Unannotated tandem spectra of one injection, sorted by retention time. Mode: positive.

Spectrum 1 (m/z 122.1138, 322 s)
strong (>30%): 106.068 107.066 120.077

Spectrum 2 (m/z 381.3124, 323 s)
strong (>30%): 155.065 167.918 171.057 174.079 315.111 339.363 343.057 344.865 351.235 360.249 363.269 379.151
medium (5-30%): 135.005

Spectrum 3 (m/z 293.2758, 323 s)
strong (>30%): 98.093 131.953 158.954 160.133 160.193 161.066 161.142 219.168 229.991 273.206 291.187

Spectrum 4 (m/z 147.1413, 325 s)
strong (>30%): 121.961 122.019 129.118 131.960 144.977
medium (5-30%): 103.957 120.117 121.028 130.013 131.056 132.033 132.063 133.961 134.046 134.105 145.029

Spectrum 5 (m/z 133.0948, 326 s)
strong (>30%): 90.032 107.059 111.019 113.964 119.087 131.067

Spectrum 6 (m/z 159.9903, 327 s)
strong (>30%): 97.971 113.956 130.062 135.015 145.080 146.090 147.090 158.120
medium (5-30%): 158.005

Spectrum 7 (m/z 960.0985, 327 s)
strong (>30%): 135.004 189.047 270.988 324.992 389.932 417.937 466.954 472.893 543.178 551.118 589.043 640.806 659.813 700.824 781.001 786.343 801.170 807.711 819.903 821.072 832.715 836.929 851.759 864.431 866.298 882.856 887.438 900.521

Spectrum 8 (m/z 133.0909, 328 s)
strong (>30%): 106.064 113.960 114.105 118.052 118.075 131.158

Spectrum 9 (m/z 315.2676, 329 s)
strong (>30%): 211.099 229.111 239.229 248.892 257.096 261.987 276.889 307.252 312.988 313.129 313.263

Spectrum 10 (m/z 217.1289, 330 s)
strong (>30%): 135.015 177.000 178.074 200.053 215.023 215.084 215.119 215.183

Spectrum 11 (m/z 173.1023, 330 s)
strong (>30%): 107.966 115.033 118.998 130.006 130.960 133.144 134.936 148.013 150.022 156.984 158.113 163.965 173.104

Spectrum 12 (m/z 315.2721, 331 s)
strong (>30%): 127.077 173.078 180.886 213.962 253.988 257.172 290.959 299.255 313.199
medium (5-30%): 189.902 246.263

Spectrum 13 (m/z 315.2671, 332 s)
strong (>30%): 153.160 212.144 223.065 255.156 275.130 276.095 300.240 309.740 313.178 313.217

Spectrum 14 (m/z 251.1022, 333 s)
strong (>30%): 135.172 180.033 185.028 197.104 212.106 229.087 233.113 237.159 240.036

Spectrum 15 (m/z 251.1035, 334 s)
strong (>30%): 151.038 180.180 184.095 191.096 197.106 207.108 215.849 232.054 249.077
medium (5-30%): 180.870

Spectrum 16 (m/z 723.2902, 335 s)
strong (>30%): 252.060 257.006 267.030 285.041 303.053 495.110 496.114 513.123 514.124
medium (5-30%): 188.033 223.011 251.067 264.978 265.114 268.035 286.045 288.038 289.028 304.063 383.041 413.142 453.060 455.111 494.903 523.118 533.074 536.041 677.035

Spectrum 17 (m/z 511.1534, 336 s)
strong (>30%): 124.977 213.995 239.979 301.015 314.993 319.021 433.034 434.041 508.081
medium (5-30%): 105.034 135.002 182.073 198.065 199.078 206.956 211.075 226.983 231.097 235.296 239.847 251.063 256.977 280.846 282.145 283.015 298.959 300.980 312.999

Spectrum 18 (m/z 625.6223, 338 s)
strong (>30%): 135.105 243.115 251.072 267.032 315.022 337.960 341.845 355.953 442.988 509.070 511.079 514.896 532.889 591.479 608.504 608.620 611.510
medium (5-30%): 270.025 310.925 409.341 411.356 420.915 469.967 489.006 507.191 590.509 609.516 613.041

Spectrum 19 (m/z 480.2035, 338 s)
strong (>30%): 251.067
medium (5-30%): 252.071 253.076 269.078 438.102 439.135

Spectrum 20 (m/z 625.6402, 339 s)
strong (>30%): 135.001 156.948 174.026 184.982 230.085 274.939 293.081 300.226 341.047 343.901 408.842 412.907 421.944 428.353 450.381 478.068 484.051 486.976 505.798 565.494 582.113 590.501 591.497 591.524 592.485 609.521 622.497
medium (5-30%): 520.982

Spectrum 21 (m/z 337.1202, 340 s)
strong (>30%): 111.884 123.041 131.067 134.998 189.020 219.893 244.035 251.066 258.936 259.020 268.951 273.940 277.973 283.058 287.069 291.200 295.074 297.749 298.770 307.095 309.023 313.041 335.117 335.168
medium (5-30%): 299.062 299.221 333.967

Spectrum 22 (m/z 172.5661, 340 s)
strong (>30%): 122.008 130.005 148.050 150.010
medium (5-30%): 132.017 150.064

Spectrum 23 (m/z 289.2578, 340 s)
strong (>30%): 251.067 256.009 257.059 266.065 273.218
medium (5-30%): 135.008 140.102 151.032 154.048 161.134 215.046 229.083 247.144 253.877 257.166 258.076 259.895 264.988 267.079 270.274 272.060 285.017 285.047 285.185 286.271 287.275
weak (<5%): 158.115 274.019

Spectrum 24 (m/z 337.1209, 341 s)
strong (>30%): 105.028 105.075 106.931 124.989 135.995 151.035 166.144 209.120 222.943 223.005 232.986 254.255 254.902 261.250 266.217 270.979 273.207 289.028 297.078 298.062 299.164 319.271 333.738 335.220 335.248
medium (5-30%): 332.054 332.743

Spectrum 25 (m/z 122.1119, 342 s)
strong (>30%): 102.032 105.952 106.061 107.067 113.958 119.033

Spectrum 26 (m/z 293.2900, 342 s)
strong (>30%): 251.065
medium (5-30%): 140.107 142.128 151.048 160.133 161.061 161.127 186.919 246.938 251.145 252.063 256.006 266.990 267.035 270.209 272.963 273.144 273.214 274.224 277.214 277.970 283.029 289.022 291.123 291.228
weak (<5%): 229.090

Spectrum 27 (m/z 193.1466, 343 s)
strong (>30%): 102.944 107.013 130.999 149.954 150.015 183.958 191.044
medium (5-30%): 140.850

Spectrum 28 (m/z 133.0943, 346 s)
strong (>30%): 77.022 93.951 114.096 115.038 117.055 131.060
medium (5-30%): 113.960

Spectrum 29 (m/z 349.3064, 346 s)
strong (>30%): 199.169
medium (5-30%): 160.136 191.901 200.180 285.040 307.266 308.181 310.974 320.253 329.001

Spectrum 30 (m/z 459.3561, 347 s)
strong (>30%): 169.085 184.060 218.962 226.175 247.141 277.041 308.970 311.862 354.090 360.880 365.914 367.415 369.932 376.973 393.330 393.930 404.661 417.124 429.103 438.981 450.825 456.980 457.308

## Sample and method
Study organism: Homo sapiens
Acquired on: maXis
Study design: Skin swabs from many body sites of two healthy volunteers were analysed by LC-MS/MS to map the molecular composition of the skin surface in 3D. Beauty products used by the subjects and blanks are also included.
Data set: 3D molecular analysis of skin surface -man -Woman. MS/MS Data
